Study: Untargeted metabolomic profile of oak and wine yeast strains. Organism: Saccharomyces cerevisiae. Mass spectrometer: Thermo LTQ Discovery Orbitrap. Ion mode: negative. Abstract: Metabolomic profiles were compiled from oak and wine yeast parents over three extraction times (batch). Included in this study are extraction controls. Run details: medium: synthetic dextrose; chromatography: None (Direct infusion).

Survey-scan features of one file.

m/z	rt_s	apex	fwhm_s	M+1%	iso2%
163.878	26	6.7e4	6	-	-
163.810	26	5.5e4	4	-	-
72.836	26	5.4e4	5	-	-
236.056	26	5.1e4	24	-	-
180.988	26	4.6e4	12	-	-
83.014	26	3.8e4	7	-	-
72.810	26	3.7e4	6	-	-
326.562	27	2.0e5	6	-	-
656.172	27	1.7e5	4	-	-
163.968	27	1.2e5	5	-	-
163.945	27	8.7e4	3	-	-
655.883	27	4.7e5	7	-	-
163.978	27	1.5e5	8	-	-
164.004	27	7.4e4	4	-	-
72.877	27	7.1e4	5	-	-
164.026	27	3.8e4	7	-	-
164.060	27	2.6e4	4	-	-
326.557	27	2.1e5	5	-	-
655.691	28	5.2e5	2	-	-
655.671	28	3.6e5	6	-	-
655.793	28	3.3e5	4	-	-
163.930	28	1.1e5	3	-	-
163.962	28	9.2e4	5	-	-
655.141	28	5.5e4	5	-	-
163.983	28	7.6e4	13	-	-
72.902	28	5.0e4	13	-	-
163.921	29	8.5e4	19	-	-
141.090	29	4.4e4	11	-	-
655.567	29	3.1e5	4	-	-
654.921	29	4.2e4	2	-	-
138.942	29	2.6e4	4	-	-
115.077	29	2.5e4	4	-	-
655.611	30	3.0e5	5	-	-
163.936	30	1.1e5	2	-	-
326.551	30	9.3e4	4	-	-
163.847	30	7.4e4	3	-	-
72.860	30	6.9e4	6	-	-
72.831	30	6.4e4	6	-	-
72.819	30	4.8e4	12	-	-
163.825	30	4.6e4	2	-	-
655.414	30	1.4e5	5	-	-
163.931	30	8.3e4	5	-	-
163.913	30	8.0e4	9	-	-
163.990	30	7.0e4	6	-	-
81.644	30	2.7e4	4	-	-
104.044	31	3.6e4	24	-	-
655.714	31	3.8e5	3	-	-
163.957	31	1.0e5	3	-	-
72.897	31	5.9e4	2	-	-
164.022	31	4.5e4	5	-	-
97.030	31	3.2e4	8	-	-
655.803	32	4.4e5	2	-	-
163.964	32	9.1e4	13	-	-
72.880	32	7.8e4	14	-	-
164.002	32	7.2e4	10	-	-
72.882	32	5.9e4	14	-	-
72.894	32	4.8e4	8	-	-
182.931	32	4.0e4	8	-	-
655.591	32	5.2e5	4	-	-
655.533	32	4.6e5	3	-	-
72.867	32	5.9e4	10	-	-
679.517	32	4.1e4	6	-	-
699.739	32	3.6e4	4	-	-
655.831	33	4.2e5	7	-	-
326.569	33	2.1e5	7	-	-
72.877	33	8.3e4	7	-	-
164.011	33	5.6e4	13	-	-
195.708	33	5.4e4	4	-	-
655.959	33	4.5e5	3	-	-
656.168	33	1.2e5	8	-	-
163.969	33	1.2e5	3	-	-
164.006	33	9.4e4	5	-	-
163.997	33	7.9e4	4	-	-
655.128	33	5.3e4	5	-	-
72.898	33	5.1e4	11	-	-
195.720	33	4.6e4	8	-	-
72.887	33	4.4e4	4	-	-
655.219	34	1.1e5	5	-	-
326.589	34	1.1e5	6	-	-
163.804	34	4.2e4	5	-	-
655.492	34	2.1e5	4	124	-
163.831	34	5.0e4	6	-	-
180.989	34	3.8e4	3	-	-
337.205	34	3.6e4	4	-	-
72.810	34	2.5e4	3	-	-
655.346	35	1.8e5	6	-	-
164.040	35	7.4e4	6	-	-
115.077	35	4.3e4	6	-	-
137.028	35	4.0e4	7	-	-
72.908	35	3.3e4	5	-	-
163.824	35	3.7e4	2	-	-
223.106	35	2.6e4	6	-	-
656.045	36	3.1e5	7	-	-
326.577	36	2.1e5	11	-	-
655.382	36	1.7e5	5	-	-
655.359	36	1.5e5	3	-	-
164.017	36	9.0e4	4	-	-
72.902	36	6.2e4	7	-	-
72.888	36	5.3e4	6	-	-
485.935	36	5.0e4	11	-	-
